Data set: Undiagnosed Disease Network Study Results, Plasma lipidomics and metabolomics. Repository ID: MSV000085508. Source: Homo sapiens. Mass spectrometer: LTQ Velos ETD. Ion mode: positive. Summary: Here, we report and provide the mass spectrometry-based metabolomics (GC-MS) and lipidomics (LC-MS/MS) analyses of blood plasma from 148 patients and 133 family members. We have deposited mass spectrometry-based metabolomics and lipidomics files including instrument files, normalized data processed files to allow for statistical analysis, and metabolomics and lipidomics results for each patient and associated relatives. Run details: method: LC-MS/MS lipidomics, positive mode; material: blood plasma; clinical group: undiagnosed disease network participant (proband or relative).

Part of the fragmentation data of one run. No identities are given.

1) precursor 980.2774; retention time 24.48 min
**dominant, >60%** 149.045; 221.084; 281.051; 299.062; 341.018; 355.070; 359.029
**major, 25-60%** 225.043; 239.095; 285.010; 415.037
**minor, 5-25%** 147.066; 207.033; 266.999; 326.966; 344.977; 400.985; 429.089

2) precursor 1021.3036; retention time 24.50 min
**dominant, >60%** 839.681; 937.603; 963.551; 986.714; 1003.814; 1004.887
**major, 25-60%** 333.317; 662.330; 787.531; 933.726; 964.971; 977.807; 982.825; 983.605; 987.725; 1006.010
**minor, 5-25%** 784.882; 976.043

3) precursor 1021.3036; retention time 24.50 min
**dominant, >60%** 1002.636
**major, 25-60%** 503.228; 528.359; 552.502; 575.372; 668.457; 732.528; 851.933; 919.693; 936.864; 937.721; 960.728; 961.548; 963.549; 984.753; 985.787; 1003.544
**minor, 5-25%** 929.634

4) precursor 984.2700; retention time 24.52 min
**dominant, >60%** 281.103; 282.982; 431.020; 505.045
**major, 25-60%** 282.033; 343.030; 355.096; 357.022; 429.019; 430.038; 432.017; 433.031; 503.066; 504.134; 506.116; 507.064
**minor, 5-25%** 341.084; 356.061

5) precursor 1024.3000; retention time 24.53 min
**dominant, >60%** 992.072
**major, 25-60%** 503.897; 600.376; 681.449; 743.478; 854.199; 925.789; 950.759; 959.798; 966.711
**minor, 5-25%** 389.376; 672.400; 738.581; 739.323; 923.508; 937.837; 980.127; 982.651

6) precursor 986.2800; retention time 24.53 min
**dominant, >60%** 282.933; 430.971; 431.978; 432.957; 504.986; 505.990; 506.995
**major, 25-60%** 280.946; 281.947; 283.932; 284.917; 342.915; 356.936; 357.962; 358.957; 429.972; 433.958; 507.967

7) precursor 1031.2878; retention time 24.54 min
**dominant, >60%** 984.728; 1000.806; 1013.124; 1013.881
**major, 25-60%** 617.339; 789.341; 791.700; 837.559; 846.505; 910.607; 934.591; 945.487; 970.741; 971.727; 988.147; 994.999; 1014.776; 1016.526

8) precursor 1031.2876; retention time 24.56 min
**dominant, >60%** 837.828; 999.727; 1015.533
**major, 25-60%** 702.615; 765.554; 839.624; 864.898; 973.030; 974.900; 983.778; 987.241; 999.071; 1006.040; 1016.455
**minor, 5-25%** 764.452; 771.806; 996.818; 1000.655

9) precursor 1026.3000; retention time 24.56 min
**dominant, >60%** 681.435; 1007.753
**major, 25-60%** 772.215; 779.683; 956.644; 964.985; 966.350; 977.138
**minor, 5-25%** 371.102; 465.351; 630.365; 698.627; 725.957; 753.452; 813.808; 854.954; 979.980; 982.655

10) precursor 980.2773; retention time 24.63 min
**dominant, >60%** 149.045; 221.084; 281.051; 299.061; 341.017; 355.070; 359.029
**major, 25-60%** 225.043; 239.095; 285.010; 415.037
**minor, 5-25%** 147.066; 207.032; 266.999; 326.966; 344.976; 400.985; 429.089

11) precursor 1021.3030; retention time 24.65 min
**dominant, >60%** 851.693; 1002.449; 1003.630
**major, 25-60%** 919.616; 959.878; 961.628; 963.446; 977.956; 983.704; 994.434
**minor, 5-25%** 372.206; 587.534; 891.520; 936.829; 962.784; 985.552; 989.705; 992.037

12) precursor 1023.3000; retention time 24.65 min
**dominant, >60%** 1005.313; 1006.520
**major, 25-60%** 840.444; 854.017; 881.748; 945.474; 962.209; 998.395
**minor, 5-25%** 219.177; 710.726; 724.596; 770.453; 824.856; 938.550; 957.638; 963.550; 987.564; 1000.489

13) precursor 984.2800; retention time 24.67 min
**dominant, >60%** 281.007; 283.041; 357.050; 431.011; 505.082
**major, 25-60%** 282.022; 342.901; 355.038; 356.150; 428.993; 429.988; 432.065; 432.991; 504.108; 506.120; 507.055
**minor, 5-25%** 359.039; 503.056

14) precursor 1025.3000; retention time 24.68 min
**dominant, >60%** 1007.418
**major, 25-60%** 970.948; 1008.338
**minor, 5-25%** 465.451; 799.533; 846.751; 910.576; 937.146; 939.206; 962.611; 965.962; 979.824; 981.042; 981.841; 989.568; 994.762; 996.583; 1006.220

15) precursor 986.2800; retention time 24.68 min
**dominant, >60%** 149.045; 221.084; 283.048; 343.018; 733.487; 939.698
**major, 25-60%** 222.086; 223.081; 225.043; 281.050; 301.057; 344.013; 356.066; 357.070; 358.065; 361.028; 734.475; 940.684

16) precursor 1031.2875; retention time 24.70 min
**dominant, >60%** 970.668; 1012.802; 1013.892
**major, 25-60%** 602.472; 971.537; 984.663; 985.677; 988.378; 1000.663
**minor, 5-25%** 837.682; 869.314; 886.288; 898.861; 930.173; 946.807; 972.160; 973.348; 995.303

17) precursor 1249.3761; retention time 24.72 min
**dominant, >60%** 237.079
**minor, 5-25%** 207.067; 223.064; 238.080; 311.097
**trace, <5%** 128.162; 149.044; 163.060; 177.026; 207.030; 221.020; 225.043; 281.051; 299.057; 312.098; 423.684; 782.902; 1021.597

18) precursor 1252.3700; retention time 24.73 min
**dominant, >60%** 237.079
**major, 25-60%** 238.081
**minor, 5-25%** 207.068; 223.062; 239.076; 281.048
**trace, <5%** 131.882; 223.157; 225.048; 295.955; 398.161; 489.896; 737.038; 831.917; 940.310; 1079.869; 1201.766; 1211.975

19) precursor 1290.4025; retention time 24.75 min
**dominant, >60%** 1242.644
**major, 25-60%** 941.885; 1173.151; 1231.072; 1232.051
**minor, 5-25%** 667.897; 795.818; 815.654; 837.758; 875.790; 940.849; 1200.816; 1204.272; 1228.271; 1233.702; 1252.613; 1255.161; 1255.847

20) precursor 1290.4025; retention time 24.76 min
**dominant, >60%** 1236.916; 1267.943
**major, 25-60%** 829.514; 979.880; 1142.588; 1239.704; 1244.738; 1254.693; 1272.466
**minor, 5-25%** 759.751; 839.751; 937.685; 995.135; 1100.353; 1103.921; 1134.076; 1207.021; 1237.916

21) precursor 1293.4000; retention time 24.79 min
**dominant, >60%** 882.699; 1041.799; 1210.972; 1257.324
**major, 25-60%** 548.181; 551.527; 601.078; 677.531; 910.566; 922.616; 945.131; 1020.997; 1052.033; 1177.896; 1204.636; 1230.408; 1231.225; 1250.141

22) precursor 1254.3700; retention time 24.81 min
**dominant, >60%** 237.079
**major, 25-60%** 238.082; 239.076
**minor, 5-25%** 98.101; 159.132; 166.948; 191.960; 319.312; 466.324; 503.478; 523.069; 609.672; 614.922; 806.729; 829.610; 889.068; 999.967; 1158.934

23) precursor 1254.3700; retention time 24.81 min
**dominant, >60%** 1205.086
**trace, <5%** 536.202; 611.230; 908.229; 909.215; 918.865; 980.458; 981.418; 982.308; 983.222; 1071.884; 1176.731; 1181.884; 1191.238; 1203.747; 1209.600; 1210.982; 1236.088

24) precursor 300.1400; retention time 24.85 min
**dominant, >60%** 240.133; 282.274; 283.237
**major, 25-60%** 167.839; 254.173; 258.285
**minor, 5-25%** 112.079; 171.108; 174.160; 202.116; 211.910; 215.041; 222.244; 226.123; 236.155; 243.118; 247.168; 272.208

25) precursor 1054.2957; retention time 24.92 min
**dominant, >60%** 149.045; 221.084; 281.051; 299.062; 341.018; 355.070
**major, 25-60%** 225.043; 239.095; 282.052; 285.010; 342.018; 356.071; 359.029; 415.037
**minor, 5-25%** 222.085; 266.999; 300.062; 416.038

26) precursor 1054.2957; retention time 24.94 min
**dominant, >60%** 149.045; 221.084; 281.051; 355.070
**major, 25-60%** 225.043; 239.095; 285.010; 299.062; 341.018; 359.029; 415.037
**minor, 5-25%** 147.066; 207.032; 266.999; 326.965; 344.976; 400.984; 429.088

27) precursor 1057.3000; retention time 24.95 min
**dominant, >60%** 149.045; 221.085; 225.043; 281.051; 355.070
**major, 25-60%** 222.085; 239.095; 282.052; 283.049; 285.010; 299.062; 300.062; 341.018; 342.018; 343.016; 356.071; 357.068; 359.029

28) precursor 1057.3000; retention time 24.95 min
**dominant, >60%** 355.036; 356.040; 357.045
**major, 25-60%** 281.008; 282.036; 358.060; 429.068; 430.039; 431.039; 504.057; 505.045
**minor, 5-25%** 266.987; 283.034; 340.994; 341.996; 432.034; 503.077; 506.044

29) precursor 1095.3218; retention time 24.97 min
**dominant, >60%** 785.137; 787.505; 879.786; 1059.802; 1074.730; 1075.611; 1076.891
**major, 25-60%** 464.510; 522.287; 749.395; 813.197; 995.325; 1010.640; 1030.356; 1034.385; 1036.977; 1057.476; 1077.840

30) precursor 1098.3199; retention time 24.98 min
**dominant, >60%** 1008.667; 1051.967; 1080.946; 1081.659
**major, 25-60%** 585.513; 648.278; 701.839; 768.731; 838.457; 981.027; 991.772; 996.854; 1009.940; 1055.070; 1061.991
**minor, 5-25%** 753.640; 762.779; 1039.768

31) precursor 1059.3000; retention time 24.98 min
**dominant, >60%** 149.045; 221.085; 281.051; 356.071; 357.068
**major, 25-60%** 222.085; 223.081; 225.043; 282.052; 283.049; 285.010; 299.062; 300.063; 341.018; 343.016; 355.071; 358.068; 361.026

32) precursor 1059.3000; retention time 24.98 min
**dominant, >60%** 355.052; 356.052; 357.062
**major, 25-60%** 281.051; 282.056; 283.056; 358.078; 359.043; 430.121; 431.086; 432.034; 505.061; 506.071
**minor, 5-25%** 267.060; 343.138; 429.083; 504.083; 507.135

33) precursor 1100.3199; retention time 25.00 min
**dominant, >60%** 968.032; 1011.753; 1040.814; 1074.990; 1076.891; 1081.953; 1082.915
**major, 25-60%** 348.415; 481.223; 833.438; 875.854; 925.845; 979.739; 1015.803; 1043.029; 1049.780; 1059.229; 1078.378

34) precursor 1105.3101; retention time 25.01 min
**dominant, >60%** 759.614; 760.557
**major, 25-60%** 465.552; 761.582; 1086.790; 1088.004
**minor, 5-25%** 343.321; 466.567; 611.743; 640.497; 662.628; 971.740; 1014.517; 1044.613; 1072.050; 1074.975; 1076.446; 1077.716

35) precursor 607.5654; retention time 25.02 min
**dominant, >60%** 267.189; 607.557
**major, 25-60%** 551.363
**minor, 5-25%** 137.021; 151.072; 165.096; 179.184; 249.213; 323.341; 325.259; 495.290; 589.633
**trace, <5%** 153.093; 193.176; 285.291; 341.366; 547.342; 588.710

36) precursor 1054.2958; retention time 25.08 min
**dominant, >60%** 149.045; 221.084; 281.051; 299.061; 341.018; 355.070
**major, 25-60%** 225.043; 239.095; 282.051; 285.009; 356.071; 359.029; 415.038
**minor, 5-25%** 147.066; 300.062; 342.019; 360.029; 416.038

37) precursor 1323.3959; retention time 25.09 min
**dominant, >60%** 237.079
**minor, 5-25%** 207.069; 223.064; 238.080; 239.075; 311.098
**trace, <5%** 125.105; 149.045; 163.061; 221.083; 224.064; 225.043; 281.052; 283.861; 300.069; 341.022; 602.701; 655.855

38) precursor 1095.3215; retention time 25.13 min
**dominant, >60%** 430.361; 757.642; 1067.903; 1078.054; 1078.682
**major, 25-60%** 471.211; 787.558; 788.594; 789.596; 814.829; 965.954; 992.652; 1024.770; 1037.279; 1060.610; 1077.146; 1079.757; 1080.978

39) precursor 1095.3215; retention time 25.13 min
**dominant, >60%** 787.489; 1076.873; 1077.776
**major, 25-60%** 428.339; 693.619; 751.531; 785.552; 786.450; 827.605; 978.524; 1007.139; 1010.735; 1032.381; 1033.919; 1034.982; 1035.928; 1047.423
**minor, 5-25%** 851.697

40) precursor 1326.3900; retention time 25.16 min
**dominant, >60%** 237.080
**major, 25-60%** 238.080
**minor, 5-25%** 223.065; 239.076; 293.682; 675.407; 1243.102
**trace, <5%** 213.948; 340.961; 351.401; 474.537; 615.672; 618.537; 809.395; 844.387; 921.178; 1127.806; 1304.788

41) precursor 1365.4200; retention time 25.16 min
**dominant, >60%** 677.494; 1066.859; 1136.267; 1232.038; 1347.158; 1348.307
**major, 25-60%** 429.206; 975.973; 1020.764; 1032.152; 1043.933; 1122.027; 1161.042; 1183.194; 1258.836; 1281.413; 1306.030; 1312.635

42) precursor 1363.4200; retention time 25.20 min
**dominant, >60%** 1345.741
**major, 25-60%** 1263.323; 1300.127; 1302.676; 1303.506; 1305.323; 1306.109; 1327.107; 1344.844
**minor, 5-25%** 924.871; 996.009; 1014.809; 1171.774; 1178.258; 1222.859; 1262.217; 1286.763; 1301.309

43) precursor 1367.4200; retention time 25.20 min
**dominant, >60%** 1330.995; 1349.012; 1349.692
**major, 25-60%** 429.377; 1034.786; 1133.980; 1161.807; 1279.691; 1282.247; 1305.021; 1306.432; 1307.889; 1308.773; 1314.763; 1320.846
**minor, 5-25%** 577.347; 839.742; 939.045

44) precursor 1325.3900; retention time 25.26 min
**dominant, >60%** 1276.221
**major, 25-60%** 1275.414
**minor, 5-25%** 1054.143; 1307.556
**trace, <5%** 672.634; 673.697; 674.650; 683.113; 757.207; 831.287; 905.207; 979.668; 1052.271; 1053.200; 1261.518; 1276.889; 1295.075; 1306.695

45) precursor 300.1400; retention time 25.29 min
**dominant, >60%** 283.197
**minor, 5-25%** 114.065; 164.949; 166.099; 170.092; 212.200; 221.112; 231.934; 240.863; 258.943; 264.097; 268.878
**trace, <5%** 108.101; 168.020; 184.039; 215.024; 239.953; 270.275

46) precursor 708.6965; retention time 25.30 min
**dominant, >60%** 650.548; 690.520; 691.574
**major, 25-60%** 632.623; 673.560
**minor, 5-25%** 409.344; 411.505; 603.576; 623.288; 645.837; 646.685; 648.608; 649.577; 651.315; 662.273; 663.493; 664.488; 672.573

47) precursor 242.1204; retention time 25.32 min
**dominant, >60%** 182.076
**major, 25-60%** 224.219
**minor, 5-25%** 101.124; 154.051; 169.165; 183.004; 197.143; 199.969; 206.246; 207.023; 225.184
**trace, <5%** 124.959; 142.152; 144.974; 165.198; 185.027; 198.235; 213.208

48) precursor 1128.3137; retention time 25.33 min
**dominant, >60%** 149.045; 221.085; 225.043; 281.052; 299.062; 341.018; 355.070; 359.029
**major, 25-60%** 239.095; 282.052; 285.010; 342.018; 356.071; 400.985; 415.037
**minor, 5-25%** 207.033; 266.999; 360.029

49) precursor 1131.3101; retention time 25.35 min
**dominant, >60%** 149.045; 221.085; 225.043; 281.051; 341.018; 355.070
**major, 25-60%** 222.085; 239.095; 282.052; 285.010; 299.062; 300.062; 342.018; 343.016; 356.071; 357.068; 359.029; 360.029

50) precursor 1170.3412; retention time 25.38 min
**dominant, >60%** 1152.746
**major, 25-60%** 690.249; 972.755; 1148.845; 1154.196
**minor, 5-25%** 328.142; 722.932; 905.377; 912.579; 926.648
**trace, <5%** 1135.064

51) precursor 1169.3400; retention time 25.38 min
**dominant, >60%** 1150.828
**major, 25-60%** 924.674; 1073.549; 1111.821; 1151.727
**minor, 5-25%** 343.119; 397.062; 759.698; 805.608; 895.771; 963.828; 982.931; 1008.929; 1051.216; 1107.163; 1108.881; 1122.432
**trace, <5%** 979.975

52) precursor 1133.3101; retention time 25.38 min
**dominant, >60%** 149.045; 221.084; 225.043; 357.067
**major, 25-60%** 222.084; 223.081; 281.051; 283.048; 285.009; 299.062; 301.059; 341.017; 342.019; 343.016; 355.069; 356.071; 359.030; 361.026

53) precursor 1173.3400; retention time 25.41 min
**dominant, >60%** 1155.101
**major, 25-60%** 712.243; 931.763; 1088.193
**minor, 5-25%** 1013.031; 1119.816; 1121.994

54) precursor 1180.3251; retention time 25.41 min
**dominant, >60%** 1171.939
**major, 25-60%** 800.118; 896.760; 1145.960; 1148.978; 1162.646; 1163.552; 1164.306
**minor, 5-25%** 452.340; 768.703; 810.620; 817.589; 907.208; 993.110; 1005.113; 1021.035; 1132.859; 1151.665

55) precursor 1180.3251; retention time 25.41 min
**dominant, >60%** 1121.891; 1162.053; 1162.760
**major, 25-60%** 659.905; 893.978; 1046.021; 1047.828; 1122.880; 1134.006; 1134.718; 1149.875; 1172.391
**minor, 5-25%** 445.536; 584.316; 896.687; 897.691; 1092.957; 1119.566

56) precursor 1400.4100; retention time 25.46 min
**dominant, >60%** 1351.305
**major, 25-60%** 1350.483
**minor, 5-25%** 1129.216
**trace, <5%** 429.943; 607.203; 685.158; 904.472; 980.316; 1053.332; 1054.734; 1055.370; 1126.494; 1127.422; 1128.426; 1337.174; 1348.741; 1351.943; 1381.855

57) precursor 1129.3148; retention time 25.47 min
**dominant, >60%** 149.045; 221.084; 225.043; 281.051; 355.069
**major, 25-60%** 239.095; 285.011; 299.061; 341.017; 342.018; 359.028; 360.030
**minor, 5-25%** 147.066; 282.051; 283.048; 356.071; 357.067; 361.026

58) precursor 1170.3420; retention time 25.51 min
**dominant, >60%** 930.787; 1069.299; 1152.560; 1153.918
**major, 25-60%** 675.264; 823.368; 919.593; 1129.525; 1134.723
**minor, 5-25%** 445.269; 851.538; 893.646; 1050.002; 1111.326; 1139.962

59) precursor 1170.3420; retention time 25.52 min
**dominant, >60%** 1152.593
**major, 25-60%** 768.728; 981.653; 1002.535
**minor, 5-25%** 400.334; 450.241; 549.518; 727.430; 741.451; 869.720; 918.861; 969.887; 979.952; 997.693; 1026.048; 1051.866; 1111.043; 1122.619

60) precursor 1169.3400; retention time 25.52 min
**dominant, >60%** 1150.737; 1151.785
**major, 25-60%** 1039.786; 1134.172
**minor, 5-25%** 494.405; 631.380; 881.727; 907.902; 1055.019; 1055.647; 1082.013; 1090.885; 1109.507; 1111.352; 1123.890; 1125.248; 1137.817; 1153.163
